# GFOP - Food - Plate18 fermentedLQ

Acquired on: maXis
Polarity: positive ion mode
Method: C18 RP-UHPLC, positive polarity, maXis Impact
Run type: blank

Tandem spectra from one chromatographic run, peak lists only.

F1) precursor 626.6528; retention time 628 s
abundant: 623.031, 624.033 | less abundant: 477.984, 478.987, 541.009, 625.041 | low abundance: 476.994, 540.016, 542.020, 558.025, 559.030, 624.394

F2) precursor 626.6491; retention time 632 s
abundant: 623.031, 624.031 | less abundant: 190.901, 393.971, 478.995, 541.009, 542.013, 559.018, 625.041

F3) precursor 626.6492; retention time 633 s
abundant: 623.031, 624.032 | less abundant: 190.902, 393.971, 478.992, 541.009, 542.008, 559.028, 625.029 | low abundance: 413.977, 622.036

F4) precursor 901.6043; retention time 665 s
abundant: 901.599 | less abundant: 87.045, 190.899, 533.330 | low abundance: 765.495

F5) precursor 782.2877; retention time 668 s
abundant: 782.286 | less abundant: 99.081, 117.092, 175.134, 186.115, 215.147, 273.172, 389.252, 415.939, 416.280, 435.289, 438.281, 447.292, 454.966, 467.313, 473.981, 493.342, 496.334, 496.831, 525.346, 551.373, 583.397, 612.417, 641.450, 641.948, 670.955, 699.474, 728.502, 729.493

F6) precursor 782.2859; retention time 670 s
abundant: 782.286 | less abundant: 117.090, 137.106, 409.262, 415.946, 438.290, 438.785, 454.963, 467.804, 493.663, 496.332, 525.353, 554.370, 554.870, 583.392, 583.895, 612.412, 641.437, 670.460, 699.477, 728.493, 737.502 | low abundance: 215.147, 302.213, 447.294, 467.306, 473.981, 494.334, 532.346, 641.935, 679.454, 757.506

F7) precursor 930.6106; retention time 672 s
abundant: 930.616 | low abundance: 87.044, 190.898, 200.122, 229.146, 307.269, 359.202, 417.253, 475.297, 476.291, 533.326, 591.374, 649.417, 707.460, 765.500, 928.138, 928.631

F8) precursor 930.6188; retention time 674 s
abundant: 930.616 | low abundance: 200.123, 417.239, 475.289, 533.325, 591.373, 649.417, 707.457, 765.482, 823.531, 881.582, 928.641

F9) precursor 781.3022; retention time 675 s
abundant: 313.201, 380.244, 389.252, 409.259, 409.768, 429.283, 435.285, 438.282, 447.292, 467.308, 474.655, 487.325, 492.991, 493.321, 496.332, 507.341, 513.015, 525.347, 525.849, 532.019, 532.365, 554.368, 554.876, 563.380, 583.398, 583.898, 612.416, 612.920, 613.416, 641.434, 670.454, 670.949, 699.470, 728.503, 729.003, 758.019

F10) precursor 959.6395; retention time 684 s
abundant: 959.641 | less abundant: 591.367, 765.499, 901.730, 957.668 | low abundance: 417.245, 475.284, 533.327, 649.413, 707.444, 823.535, 902.712, 956.635, 957.159

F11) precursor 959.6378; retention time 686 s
abundant: 959.641 | less abundant: 591.364 | low abundance: 190.900, 200.122, 258.163, 475.290, 649.410, 650.411, 765.498, 824.543, 901.735, 902.723, 957.644

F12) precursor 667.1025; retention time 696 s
abundant: 667.104 | less abundant: 475.287, 651.437

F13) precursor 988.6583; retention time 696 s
abundant: 988.659 | low abundance: 307.265, 533.330, 765.494, 766.511, 823.552, 986.174

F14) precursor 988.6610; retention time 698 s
abundant: 988.662 | less abundant: 200.118, 707.466, 986.675 | low abundance: 417.242, 533.332, 649.408, 765.497, 882.601, 986.190

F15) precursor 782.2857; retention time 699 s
abundant: 782.286 | less abundant: 435.287, 438.289, 473.984, 525.353, 612.417, 641.426, 670.451, 699.467, 737.494 | low abundance: 117.093, 233.174, 244.164, 313.198, 351.220, 380.247, 389.251, 409.277, 438.792, 447.296, 467.308, 474.314, 474.657, 493.327, 493.659, 496.325, 496.838, 525.854, 554.372, 563.376, 583.898, 612.923, 641.939, 670.956, 699.983, 728.487

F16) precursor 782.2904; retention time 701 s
abundant: 782.288 | less abundant: 409.269, 438.291, 467.303, 525.351, 554.378, 612.406 | low abundance: 157.103, 175.131, 313.198, 351.731, 377.243, 380.252, 389.252, 439.289, 454.971, 474.653, 496.331, 496.836, 513.010, 532.016, 532.364, 551.372, 554.875, 570.723, 583.395, 583.897, 612.914, 613.421, 641.432, 641.950, 670.458, 699.470, 699.980, 728.485

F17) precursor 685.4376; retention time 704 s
abundant: 685.434 | low abundance: 135.003

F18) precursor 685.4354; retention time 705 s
abundant: 685.435

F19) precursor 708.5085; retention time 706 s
abundant: 495.266, 551.329, 552.334, 607.391, 608.394, 663.456, 664.459 | less abundant: 439.199, 496.267, 553.332, 609.395, 665.460 | low abundance: 551.244

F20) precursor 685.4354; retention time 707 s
abundant: 685.435

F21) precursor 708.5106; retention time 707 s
abundant: 495.264, 551.327, 552.331, 607.390, 608.392, 663.451, 664.453 | less abundant: 439.204, 440.207, 496.272, 553.337, 609.395, 665.461 | low abundance: 497.279

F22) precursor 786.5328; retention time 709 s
abundant: 124.087, 782.788, 783.041 | less abundant: 123.091, 125.084, 127.086, 607.396, 663.457, 782.546, 783.287, 783.544 | low abundance: 495.260, 551.336

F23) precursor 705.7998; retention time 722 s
abundant: 705.796 | less abundant: 607.390, 663.465, 690.459, 690.795 | low abundance: 87.045, 216.921, 495.262, 509.829, 691.129, 691.470

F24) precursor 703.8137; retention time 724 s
abundant: 417.244, 452.289, 475.295, 591.370, 690.460, 701.429

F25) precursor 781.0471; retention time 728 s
abundant: 175.131, 226.953, 351.225, 380.254, 409.262, 415.936, 416.274, 435.287, 438.288, 438.804, 454.965, 467.305, 474.319, 474.653, 493.325, 493.660, 505.341, 512.676, 513.006, 554.373, 554.861, 583.383, 583.896, 612.415, 612.921, 641.434, 670.959, 699.468, 699.963, 728.500

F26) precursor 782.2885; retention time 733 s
abundant: 782.290 | less abundant: 380.236, 409.269, 438.289, 473.974, 583.388, 641.932, 737.503 | low abundance: 157.121, 175.135, 351.222, 357.911, 371.245, 389.255, 400.264, 438.789, 447.304, 467.307, 493.335, 496.325, 512.672, 525.853, 554.370, 554.874, 641.425, 670.457, 738.510, 758.017

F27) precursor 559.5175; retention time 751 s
abundant: 559.519 | less abundant: 135.005

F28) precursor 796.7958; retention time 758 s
abundant: 796.799 | less abundant: 409.269, 415.933, 438.288, 512.667, 525.352, 583.387, 782.032, 782.283, 782.538, 782.786 | low abundance: 157.101, 176.064, 380.244, 416.274, 435.959, 467.318, 467.815, 496.330, 513.011, 551.368, 554.380, 583.899, 612.917, 670.450, 699.477, 783.045, 793.486

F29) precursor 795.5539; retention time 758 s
abundant: 226.952, 313.197, 371.232, 389.245, 409.257, 435.283, 455.301, 467.314, 473.975, 474.311, 493.327, 493.662, 512.672, 525.353, 526.352, 532.024, 532.352, 554.371, 571.045, 583.885, 612.410, 641.452, 699.493, 728.495, 783.038, 793.298, 793.484

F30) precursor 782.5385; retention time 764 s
abundant: 782.538 | less abundant: 166.129, 226.953, 380.743, 525.346, 551.704, 612.412, 641.437, 699.490, 728.505 | low abundance: 512.680, 699.980

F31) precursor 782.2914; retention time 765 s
abundant: 782.288 | less abundant: 438.790, 473.963, 496.327, 554.375, 583.397, 583.896, 612.403, 641.438, 671.462, 699.465, 757.516

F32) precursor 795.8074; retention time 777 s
abundant: 176.063, 255.154, 302.212, 380.241, 435.282, 438.286, 467.303, 473.966, 493.323, 493.666, 496.337, 513.011, 525.347, 525.849, 532.346, 554.368, 571.049, 583.899, 584.070, 612.423, 641.429, 641.944, 663.459, 670.445, 670.969, 699.980, 728.499, 782.533, 786.518, 793.490

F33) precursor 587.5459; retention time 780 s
abundant: 587.550
